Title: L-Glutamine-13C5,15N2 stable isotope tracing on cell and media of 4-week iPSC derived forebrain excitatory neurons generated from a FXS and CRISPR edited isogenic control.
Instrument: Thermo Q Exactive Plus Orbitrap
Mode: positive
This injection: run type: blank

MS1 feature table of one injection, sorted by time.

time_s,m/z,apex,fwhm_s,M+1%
910,232.169,4.3e4,17,-
911,452.880,8.1e4,166,-
911,78.956,7.2e4,190,-
911,274.994,6.5e4,53,-
911,260.912,5.2e4,15,-
911,185.184,5.0e4,42,-
911,217.191,4.4e4,32,-
911,146.926,3.6e4,7,-
914,208.170,5.1e4,72,-
914,123.081,5.0e4,19,-
914,103.131,3.7e4,28,-
914,71.069,3.5e4,17,-
916,256.983,5.4e4,52,-
916,150.066,4.9e4,12,-
916,110.097,4.7e4,23,-
916,215.158,4.5e4,26,-
916,75.064,4.3e4,20,-
916,285.200,3.7e4,12,-
917,83.061,7.6e5,10,-
917,170.081,5.7e4,36,-
917,286.310,4.9e4,56,-
917,113.060,4.2e4,6,-
917,133.101,4.2e4,13,-
917,230.175,4.1e4,12,-
917,180.138,4.1e4,9,-
917,209.190,3.9e4,35,-
919,168.069,5.6e4,19,-
919,96.056,5.2e4,20,-
919,232.118,4.8e4,35,-
919,313.176,4.7e4,48,-
919,251.173,4.7e4,23,-
919,201.123,4.4e4,20,-
919,383.217,3.5e4,20,-
920,221.017,6.6e4,146,-
920,177.113,6.2e4,33,-
920,112.040,5.7e4,87,-
920,211.096,4.8e4,39,-
920,238.180,4.6e4,38,-
920,227.164,3.7e4,10,-
922,136.950,1.1e5,181,-
922,85.040,5.6e4,71,-
922,122.060,4.7e4,22,-
922,196.126,4.3e4,25,-
922,176.092,4.3e4,26,-
923,351.937,7.5e4,84,-
923,124.004,6.0e4,69,-
923,212.105,4.4e4,13,-
923,163.087,4.4e4,20,-
923,71.061,4.1e4,24,-
923,260.071,3.8e4,9,-
923,213.148,3.3e4,26,-
924,96.081,8.4e5,32,-
924,197.092,5.1e4,50,-
924,183.149,4.6e4,20,-
926,140.038,7.0e4,185,-
926,195.113,4.4e4,42,-
926,175.108,3.9e4,23,-
926,184.108,3.5e4,12,-
927,188.092,5.6e4,77,-
927,316.140,4.3e4,10,-
927,171.076,3.7e4,13,-
927,179.990,3.4e4,14,-
929,197.017,9.8e4,121,-
929,198.001,5.8e4,87,-
929,150.066,5.1e4,17,-
929,105.070,4.5e4,26,-
929,193.122,4.1e4,22,-
929,291.640,3.9e4,14,-
930,134.081,4.1e4,13,-
930,209.154,4.0e4,20,-
930,133.086,4.0e4,29,-
930,398.264,4.0e4,9,-
930,164.920,3.8e4,10,-
930,213.094,3.8e4,17,-
930,582.272,3.5e4,7,-
932,135.081,4.6e4,36,-
932,378.900,4.5e4,14,-
932,155.093,4.3e4,24,-
932,195.088,4.2e4,42,-
932,105.103,3.3e4,19,-
933,168.069,5.3e4,16,-
933,112.040,5.2e4,14,-
933,211.108,4.6e4,32,-
933,140.021,4.3e4,9,-
933,159.100,3.9e4,13,-
934,273.960,5.4e4,61,-
934,136.112,5.1e4,17,-
934,266.080,4.7e4,9,-
934,235.180,4.4e4,64,-
934,211.096,4.3e4,22,-
934,103.131,4.3e4,10,-
934,107.086,4.0e4,20,-
936,117.091,5.3e4,52,-
936,179.118,4.4e4,35,-
936,191.093,4.3e4,33,-
936,358.233,4.1e4,17,-
936,260.912,3.8e4,24,-
936,241.216,3.4e4,9,-
939,139.075,3.8e4,13,-
940,223.955,4.2e4,7,-
